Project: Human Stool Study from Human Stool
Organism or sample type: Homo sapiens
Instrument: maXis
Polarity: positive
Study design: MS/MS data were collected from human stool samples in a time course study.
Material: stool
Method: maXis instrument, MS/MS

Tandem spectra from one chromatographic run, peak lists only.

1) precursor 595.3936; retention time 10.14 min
# Peak m/z  Intensity
165.162  5
166.090  7
170.163  4
173.133  5
180.107  9
181.006  5
201.170  4
265.195  5
279.239  6
293.214  6
299.148  7
300.149  6
301.148  29
302.155  5
307.225  6
313.160  7
317.215  8
318.221  5
319.229  66
320.239  12
321.242  6
370.244  5
392.209  5
470.271  6
522.237  5
549.240  8
551.263  9
595.394  100

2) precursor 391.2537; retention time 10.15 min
# Peak m/z  Intensity
91.059  10
99.114  10
107.089  25
123.116  9
145.116  9
149.094  15
162.996  10
164.150  10
172.868  10
176.076  9
187.070  12
250.228  12
257.113  16
267.131  12
269.126  12
275.158  11
276.243  10
277.099  11
283.074  10
308.227  9
316.178  11
331.227  16
332.236  10
354.163  10
355.166  9
369.181  10
371.300  9
391.252  100

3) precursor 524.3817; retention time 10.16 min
# Peak m/z  Intensity
98.988  5
104.110  23
105.116  4
125.004  9
135.118  5
162.144  4
181.026  4
184.077  100
185.079  9
205.192  5
239.091  4
239.138  10
240.138  4
245.161  5
257.146  18
258.120  4
275.159  12
276.161  5
277.156  4
293.165  4
307.233  4
341.309  14
354.311  4
394.341  4
486.362  4
489.387  5
506.369  5
524.382  22

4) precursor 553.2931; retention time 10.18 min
# Peak m/z  Intensity
117.075  1
133.092  2
147.120  2
324.298  2
353.174  1
409.244  3
421.208  2
424.278  1
452.260  2
453.275  5
465.248  2
473.367  1
475.092  1
479.254  1
480.260  2
481.272  3
499.390  2
509.264  8
510.271  5
511.270  1
524.250  1
525.298  9
526.300  4
535.276  5
536.286  3
551.275  4
551.366  21
553.294  100

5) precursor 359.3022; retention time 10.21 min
# Peak m/z  Intensity
95.089  30
105.072  23
107.089  43
109.104  42
119.088  20
121.105  69
122.108  22
123.119  19
133.106  35
135.120  100
137.065  21
147.120  34
149.098  26
149.136  82
161.137  19
163.153  49
167.111  23
177.130  24
181.128  19
195.143  22
203.185  19
209.158  27
239.136  24
249.190  22
263.207  20
275.163  21
357.327  27
359.303  31

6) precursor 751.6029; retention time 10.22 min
# Peak m/z  Intensity
109.103  4
121.104  4
135.120  7
147.122  6
149.137  4
161.137  11
163.151  3
175.153  6
181.126  4
187.152  3
189.171  3
195.142  8
201.167  5
207.142  4
215.183  3
229.162  5
247.176  3
249.190  3
321.267  7
339.276  31
340.279  10
341.287  3
357.287  100
358.289  30
359.298  14
360.307  3
375.298  27
376.302  9

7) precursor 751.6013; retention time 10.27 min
# Peak m/z  Intensity
121.105  4
135.120  10
147.120  6
149.136  8
161.136  7
162.137  4
163.152  4
175.153  5
177.166  5
181.127  6
189.168  3
195.144  6
201.169  4
203.184  5
207.144  4
215.187  4
221.158  4
249.190  4
261.191  6
321.263  4
339.275  27
340.277  7
341.290  6
357.285  100
358.290  28
359.301  23
375.297  26
376.301  5

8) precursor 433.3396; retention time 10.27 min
# Peak m/z  Intensity
117.084  11
121.106  12
137.062  13
145.101  10
147.120  11
149.097  17
149.135  13
151.080  100
152.080  23
161.136  93
162.139  14
165.096  20
171.115  12
173.131  10
187.151  10
191.110  54
192.116  21
199.154  13
205.128  16
213.173  11
215.183  10
253.200  31
271.212  30
272.210  10
275.160  12
289.221  88
290.222  19
433.341  20

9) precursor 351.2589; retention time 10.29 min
# Peak m/z  Intensity
95.076  8
121.109  9
123.123  14
133.035  9
135.121  8
139.088  7
147.084  8
152.045  8
169.151  8
177.965  7
187.111  8
187.150  10
209.195  11
212.057  10
230.164  9
233.114  7
239.141  8
256.881  7
257.153  14
264.199  8
264.280  7
275.149  11
275.210  9
307.170  9
311.193  7
324.271  8
335.189  8
351.258  100

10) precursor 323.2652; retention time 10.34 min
# Peak m/z  Intensity
95.090  52
97.107  17
105.072  16
107.089  49
109.104  36
111.087  23
121.105  100
123.120  28
125.099  38
135.120  93
137.136  19
139.117  56
149.136  91
151.151  19
163.152  45
167.146  21
177.169  51
181.164  27
191.181  26
195.177  20
205.199  29
223.207  18
247.247  74
248.249  21
265.260  54
266.269  15
287.238  17
323.263  54

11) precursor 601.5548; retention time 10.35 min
# Peak m/z  Intensity
109.105  7
111.121  6
121.105  8
125.100  9
135.121  20
139.116  18
143.111  8
149.137  22
153.132  19
157.127  9
163.153  20
167.148  18
171.143  11
177.169  15
181.164  16
185.159  11
191.184  12
195.179  13
199.174  12
209.195  12
213.190  11
227.206  8
247.249  80
248.252  14
265.261  100
266.263  21
283.272  85
284.274  23

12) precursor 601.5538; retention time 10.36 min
# Peak m/z  Intensity
109.105  6
111.120  5
121.105  11
125.100  9
135.121  17
139.116  16
143.111  7
149.137  20
153.131  19
157.126  9
163.152  18
167.147  17
171.142  11
177.168  15
181.163  15
185.158  11
191.184  11
195.179  13
199.174  11
209.195  10
213.190  10
227.205  8
247.249  75
248.251  13
265.260  100
266.262  22
283.272  90
284.273  23

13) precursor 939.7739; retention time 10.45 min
# Peak m/z  Intensity
321.217  2
339.228  20
340.230  4
357.239  36
358.242  9
375.249  16
376.254  3
639.502  100
640.505  42
641.505  12
642.511  2
643.495  2

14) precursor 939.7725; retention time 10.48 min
# Peak m/z  Intensity
339.228  21
340.228  4
357.238  37
358.242  11
375.250  15
376.252  4
637.484  3
639.500  100
640.503  45
641.506  11

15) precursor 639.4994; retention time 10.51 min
# Peak m/z  Intensity
121.107  6
135.119  10
155.072  6
289.217  5
321.217  19
322.224  9
323.263  74
323.306  5
324.262  15
327.237  7
337.200  6
337.277  89
338.280  19
339.228  95
340.230  22
340.265  6
341.136  6
341.210  6
343.226  16
345.246  7
355.218  10
357.239  100
358.242  33
359.243  6
373.232  8
375.248  33
376.252  16
639.496  26

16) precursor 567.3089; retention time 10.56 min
# Peak m/z  Intensity
126.067  1
139.114  1
154.037  1
159.122  1
247.246  1
269.149  1
272.188  1
301.142  1
323.271  1
330.251  1
356.122  1
357.846  1
448.272  1
478.799  1
480.261  1
491.210  1
493.280  1
494.279  1
508.297  3
509.276  1
509.299  1
537.259  4
537.396  1
538.263  5
545.842  1
552.288  1
565.381  2
567.308  100

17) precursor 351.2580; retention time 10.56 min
# Peak m/z  Intensity
51.902  10
95.093  10
107.090  11
111.052  12
123.084  28
123.103  12
124.089  10
125.096  11
138.103  11
139.114  10
142.018  11
151.116  12
161.098  11
165.132  11
166.132  11
177.202  11
179.148  100
179.182  15
180.149  23
181.113  11
187.011  11
293.218  21
307.239  11
311.197  11
314.262  10
324.221  10
349.281  47
351.260  15

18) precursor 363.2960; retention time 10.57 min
# Peak m/z  Intensity
93.071  15
95.091  15
111.121  14
123.092  14
143.096  15
151.053  14
157.097  14
165.165  16
169.123  15
170.120  17
199.137  16
199.219  16
242.091  15
247.249  22
248.246  16
266.273  14
279.776  15
301.188  17
303.206  24
304.226  14
321.217  30
322.217  30
323.254  14
340.231  28
341.159  15
357.245  18
361.238  16
363.294  100

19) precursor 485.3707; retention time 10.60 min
# Peak m/z  Intensity
112.121  4
123.086  4
144.084  3
145.042  3
145.102  4
148.123  3
155.014  11
163.113  3
175.123  3
187.150  3
188.079  5
191.182  3
233.152  3
234.138  3
257.167  4
294.877  3
304.204  3
313.281  5
315.317  3
317.242  3
321.284  32
322.120  3
322.290  3
323.299  3
357.233  4
483.308  4
483.345  3
485.371  100

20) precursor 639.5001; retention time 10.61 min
# Peak m/z  Intensity
95.089  23
107.089  14
109.105  33
121.104  41
123.120  18
133.105  15
135.120  52
137.136  19
147.120  20
149.136  25
161.137  20
163.152  20
175.152  18
191.182  14
205.199  16
247.246  22
265.259  20
283.270  21
287.280  50
305.290  49
323.264  40
323.301  100
324.305  27
337.278  76
338.283  16
339.227  38
357.238  46
375.253  15

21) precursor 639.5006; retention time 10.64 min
# Peak m/z  Intensity
107.089  18
109.105  25
121.105  35
123.121  25
133.104  21
135.120  46
137.135  22
147.122  21
149.136  29
161.136  28
163.152  15
175.151  30
189.168  16
205.199  17
265.257  22
283.269  25
287.281  64
299.265  40
305.291  41
321.244  28
322.250  16
323.264  28
323.301  100
337.215  17
337.278  46
339.226  49
343.228  50
357.238  57

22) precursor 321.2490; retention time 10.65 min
# Peak m/z  Intensity
91.058  11
95.087  18
105.074  12
107.089  15
109.101  10
111.119  11
113.064  10
119.087  13
121.105  15
123.116  11
131.087  14
135.121  10
137.135  11
145.104  9
151.151  10
159.121  13
161.136  10
163.151  12
173.135  7
175.156  7
179.149  9
185.138  7
187.149  8
247.248  10
269.231  9
287.240  8
305.288  16
321.247  100

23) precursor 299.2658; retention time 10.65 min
# Peak m/z  Intensity
91.059  10
95.089  50
97.104  9
105.074  24
107.089  39
109.104  56
119.088  22
121.105  21
123.120  45
133.104  48
135.120  12
137.099  12
137.137  19
141.131  100
142.135  13
147.120  29
149.136  16
151.115  9
151.152  11
161.136  28
163.150  9
165.166  9
169.162  27
175.151  13
183.177  17
235.246  22
245.231  33
253.256  24

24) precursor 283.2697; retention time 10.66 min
# Peak m/z  Intensity
91.057  16
93.074  49
95.089  67
97.068  35
97.104  20
107.089  97
109.105  51
111.084  31
121.104  61
123.121  23
125.100  21
133.105  13
135.120  100
136.122  33
139.114  20
141.129  15
149.136  56
150.141  15
153.130  22
161.137  15
163.152  64
177.166  29
191.184  33
210.115  14
217.128  19
224.138  32
247.248  20
254.146  38

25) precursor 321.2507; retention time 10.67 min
# Peak m/z  Intensity
105.071  4
107.089  6
109.103  4
121.104  6
123.124  4
131.084  8
133.100  4
135.118  5
137.136  4
139.013  4
142.824  4
144.100  4
147.123  5
153.097  3
159.120  5
161.133  5
172.080  3
173.134  3
180.163  5
201.170  9
207.097  6
213.125  3
233.156  4
269.232  7
287.239  4
287.279  4
297.143  4
321.246  100

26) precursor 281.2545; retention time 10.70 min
# Peak m/z  Intensity
91.058  44
93.073  30
95.089  95
105.073  77
107.089  100
109.105  71
111.085  24
119.088  57
121.104  52
123.119  78
133.105  51
134.105  19
135.119  45
137.099  29
139.116  23
141.130  42
149.027  67
149.136  58
151.152  27
161.134  52
163.152  21
165.170  23
169.160  21
189.167  22
193.158  22
202.104  19
224.139  22
245.231  30

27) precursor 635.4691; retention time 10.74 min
# Peak m/z  Intensity
109.103  5
111.121  11
121.104  5
137.135  7
139.119  5
141.132  12
149.136  6
179.149  7
183.138  5
245.231  12
253.257  15
263.239  6
281.253  21
287.275  9
299.263  51
321.245  100
322.251  18
323.301  9
328.230  5
337.215  62
337.277  7
338.224  13
339.222  7
355.221  56
356.227  12
373.232  34
374.240  5
635.465  13

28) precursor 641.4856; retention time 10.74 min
# Peak m/z  Intensity
95.089  9
109.105  11
111.118  9
121.104  10
123.120  12
133.105  9
135.120  11
137.137  7
141.131  24
147.120  10
161.135  8
175.153  14
189.169  8
235.246  7
245.230  19
253.257  20
263.243  24
281.254  41
282.259  11
287.278  16
299.264  100
300.267  19
305.289  12
321.248  11
323.300  23
343.228  98
344.230  23
345.243  8

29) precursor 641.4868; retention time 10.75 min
# Peak m/z  Intensity
95.087  8
97.106  6
107.089  6
109.105  6
111.120  9
121.104  15
123.120  9
125.136  6
135.120  8
141.131  18
147.117  8
151.115  8
151.151  6
175.153  10
235.246  7
245.232  15
253.257  19
263.243  19
281.253  36
282.254  7
287.279  8
299.264  100
300.268  18
305.289  10
321.244  11
323.302  17
343.229  77
344.232  20

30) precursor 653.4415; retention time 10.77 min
# Peak m/z  Intensity
173.014  7
185.014  11
215.061  22
217.058  7
271.089  15
273.085  12
289.098  7
291.098  7
299.118  12
313.116  7
321.246  8
350.162  12
351.168  9
352.178  13
353.184  31
354.189  12
355.186  25
356.189  9
357.182  10
370.197  14
371.195  100
372.197  19
373.195  56
374.200  13
375.191  14
391.204  10
651.441  14
653.441  15

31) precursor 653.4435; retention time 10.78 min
# Peak m/z  Intensity
173.013  6
185.016  7
189.008  7
215.062  25
243.056  6
271.090  14
273.086  10
284.099  7
289.101  9
299.118  10
321.245  8
334.164  8
351.165  6
352.179  16
353.183  34
354.186  8
355.186  18
356.185  7
357.182  9
370.199  14
371.196  100
372.198  23
373.195  57
374.198  13
375.191  14
391.207  12
651.444  12
653.447  17

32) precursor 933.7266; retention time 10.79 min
# Peak m/z  Intensity
337.214  11
338.214  3
355.224  24
356.225  5
373.233  9
635.470  100
636.473  42
637.474  12

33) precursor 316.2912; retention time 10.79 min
# Peak m/z  Intensity
95.088  23
97.105  20
105.073  20
107.090  27
109.105  34
111.086  14
123.120  54
133.104  43
137.100  16
137.137  13
141.131  100
142.134  18
147.120  37
151.115  22
161.136  21
163.151  16
165.095  19
165.131  21
169.161  27
175.150  27
179.184  20
189.168  17
236.254  14
245.231  58
253.259  61
263.239  30
281.251  31
299.268  18

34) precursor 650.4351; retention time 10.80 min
# Peak m/z  Intensity
187.032  5
215.061  8
271.090  12
284.096  6
285.087  5
298.107  5
299.118  8
321.247  19
332.151  6
334.163  13
350.158  12
350.277  7
351.169  10
352.178  20
353.185  40
354.187  12
355.184  13
369.191  9
370.197  25
371.195  100
372.198  19
373.197  27
374.199  5
388.216  6
389.201  5
391.206  5
647.443  6
650.436  10

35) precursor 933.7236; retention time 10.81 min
# Peak m/z  Intensity
337.211  10
343.227  3
355.222  25
356.223  4
373.234  12
374.239  2
635.469  100
636.471  43
637.472  9

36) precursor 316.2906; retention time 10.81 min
# Peak m/z  Intensity
95.088  21
105.072  29
107.089  31
109.105  48
121.107  19
123.120  49
124.122  14
133.104  19
135.121  21
137.136  17
141.130  100
142.141  18
147.119  56
149.136  20
151.113  16
153.130  14
155.145  17
161.135  30
165.095  15
169.160  28
179.145  16
189.167  14
235.246  23
245.230  41
253.257  50
263.241  25
281.251  43
299.265  24

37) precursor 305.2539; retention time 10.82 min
# Peak m/z  Intensity
95.089  17
105.073  25
109.106  18
121.105  21
123.116  17
130.082  12
131.092  21
133.102  33
135.085  11
143.087  16
145.105  23
146.111  12
149.096  17
157.108  15
159.122  29
160.007  11
161.138  15
173.136  47
174.140  10
185.135  26
189.168  14
199.152  16
201.168  100
202.170  27
217.163  14
227.181  11
287.242  43
288.247  13

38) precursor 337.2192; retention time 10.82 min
# Peak m/z  Intensity
95.091  46
107.054  35
107.083  35
113.059  69
131.086  59
133.105  58
141.132  59
147.117  100
159.118  39
168.123  40
171.034  40
172.138  37
179.019  36
179.080  70
199.076  34
199.097  34
200.117  40
217.114  66
219.137  58
223.070  37
226.808  43
227.131  37
231.134  37
233.147  37
238.167  36
271.817  37
273.175  34
300.831  37

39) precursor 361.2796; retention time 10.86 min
# Peak m/z  Intensity
91.062  13
97.110  10
98.980  15
117.074  13
128.106  9
133.104  27
141.132  19
166.127  8
168.120  9
169.130  9
170.112  10
178.124  9
179.192  10
187.117  9
198.137  18
198.168  9
201.091  8
209.139  9
235.252  10
253.252  13
300.269  9
321.257  14
337.216  27
345.242  10
355.223  30
356.225  13
359.691  8
361.277  100

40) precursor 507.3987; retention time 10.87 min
# Peak m/z  Intensity
98.980  13
121.104  25
135.120  21
137.100  15
149.138  21
151.083  17
162.142  14
169.110  13
189.125  47
189.200  15
198.129  45
243.135  14
281.173  13
301.321  13
321.250  16
337.209  40
339.290  15
349.262  14
355.224  100
356.219  18
357.238  17
358.270  33
358.772  29
359.271  13
373.235  54
374.232  19
377.249  19
505.364  23

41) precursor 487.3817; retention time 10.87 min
# Peak m/z  Intensity
70.918  11
88.958  9
95.091  13
109.069  12
134.101  11
135.119  16
156.012  10
173.020  10
181.065  10
189.165  17
207.049  10
219.183  10
245.135  11
282.295  10
299.252  10
310.310  9
320.171  13
321.260  12
337.211  51
338.215  26
355.220  100
356.226  53
367.183  10
368.353  9
373.234  40
374.237  19
375.246  14
485.368  59

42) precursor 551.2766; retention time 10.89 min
# Peak m/z  Intensity
231.215  1
321.250  2
408.238  3
423.262  4
424.267  2
435.222  2
436.230  3
449.244  3
451.259  5
452.258  2
463.219  2
464.267  2
477.238  2
479.288  2
494.241  2
495.284  13
496.289  5
507.248  2
508.255  7
509.260  2
522.274  3
523.281  39
524.283  23
525.286  2
535.252  2
536.251  7
537.250  2
551.276  100

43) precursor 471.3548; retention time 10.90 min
# Peak m/z  Intensity
147.084  6
148.130  6
151.123  7
155.015  25
173.022  11
173.058  10
181.140  6
183.115  6
196.134  6
209.136  5
229.052  10
247.168  6
261.196  6
289.027  5
293.219  6
321.285  13
322.279  11
337.212  6
346.166  6
356.224  8
373.233  9
376.697  6
379.871  5
396.309  5
459.422  5
468.241  6
469.324  8
471.354  100

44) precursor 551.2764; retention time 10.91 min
# Peak m/z  Intensity
408.235  2
421.214  2
421.240  1
422.255  1
423.262  3
424.266  2
435.224  2
436.230  2
449.242  3
450.250  3
451.257  7
452.264  2
463.223  4
477.239  2
479.254  1
494.241  1
495.284  11
496.284  4
508.257  5
509.253  2
522.274  2
523.280  37
524.284  14
525.283  2
535.242  3
536.253  6
537.249  2
551.277  100

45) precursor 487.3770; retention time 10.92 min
# Peak m/z  Intensity
56.061  5
95.088  7
123.118  7
132.838  5
145.106  5
147.091  5
149.102  6
161.138  5
199.103  5
231.079  4
239.146  5
264.247  5
276.143  5
281.250  5
310.306  6
322.282  6
335.236  6
336.143  5
337.212  41
338.207  15
355.223  46
356.222  24
357.237  5
373.234  27
374.246  7
484.371  16
485.368  22
487.370  100

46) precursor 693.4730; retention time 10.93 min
# Peak m/z  Intensity
165.094  19
198.133  29
285.107  21
321.248  100
322.245  33
322.286  22
355.185  20
357.172  23
358.770  21
370.185  68
371.193  82
372.194  59
373.194  71
374.200  28
388.199  51
389.201  19
391.250  25
392.257  33
393.257  24
394.249  20
394.345  23
395.222  29
395.267  51
396.228  19
397.210  26
397.299  41
399.265  19
412.202  21

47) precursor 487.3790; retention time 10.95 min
# Peak m/z  Intensity
111.083  14
121.069  13
126.950  11
138.063  10
161.100  18
162.106  11
175.154  17
181.167  11
234.113  11
235.033  10
258.818  11
259.160  10
313.719  11
321.255  13
321.281  23
322.289  17
337.210  52
338.215  18
346.709  12
355.221  100
356.226  23
368.723  12
373.231  50
374.235  11
398.277  11
484.361  21
485.323  28
485.363  58

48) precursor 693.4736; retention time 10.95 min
# Peak m/z  Intensity
147.122  23
163.077  21
255.063  21
271.086  30
281.254  23
299.268  26
321.246  100
322.248  38
351.167  21
353.182  34
355.186  44
357.187  33
370.194  23
371.198  75
372.194  34
373.198  37
375.196  32
388.200  52
389.198  23
392.261  34
393.206  40
393.270  23
393.302  27
394.224  21
395.215  28
395.274  42
396.259  28
397.203  26

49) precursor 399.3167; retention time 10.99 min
# Peak m/z  Intensity
91.058  7
103.979  7
107.092  7
123.121  7
129.030  7
129.976  7
142.999  7
157.015  8
163.154  7
171.030  10
172.996  8
175.012  8
185.150  8
188.109  10
189.021  8
194.051  7
195.000  7
199.029  7
201.165  9
224.187  6
245.104  7
256.121  8
286.091  8
298.119  7
321.239  7
340.776  8
355.226  10
399.315  100

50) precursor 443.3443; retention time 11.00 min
# Peak m/z  Intensity
107.090  14
109.103  8
119.097  9
120.086  7
122.084  8
130.069  8
133.097  7
134.968  7
137.101  7
137.135  14
147.123  10
149.099  20
152.080  8
154.035  8
165.094  70
165.167  8
171.962  7
177.130  11
185.137  7
193.127  7
203.184  9
268.136  7
284.223  7
313.283  11
337.211  9
395.222  7
441.299  7
443.345  100

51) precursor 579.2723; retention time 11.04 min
# Peak m/z  Intensity
447.225  3
489.275  3
506.241  6
507.280  3
517.267  2
535.281  100
536.284  42
537.292  17
538.295  5
579.276  2
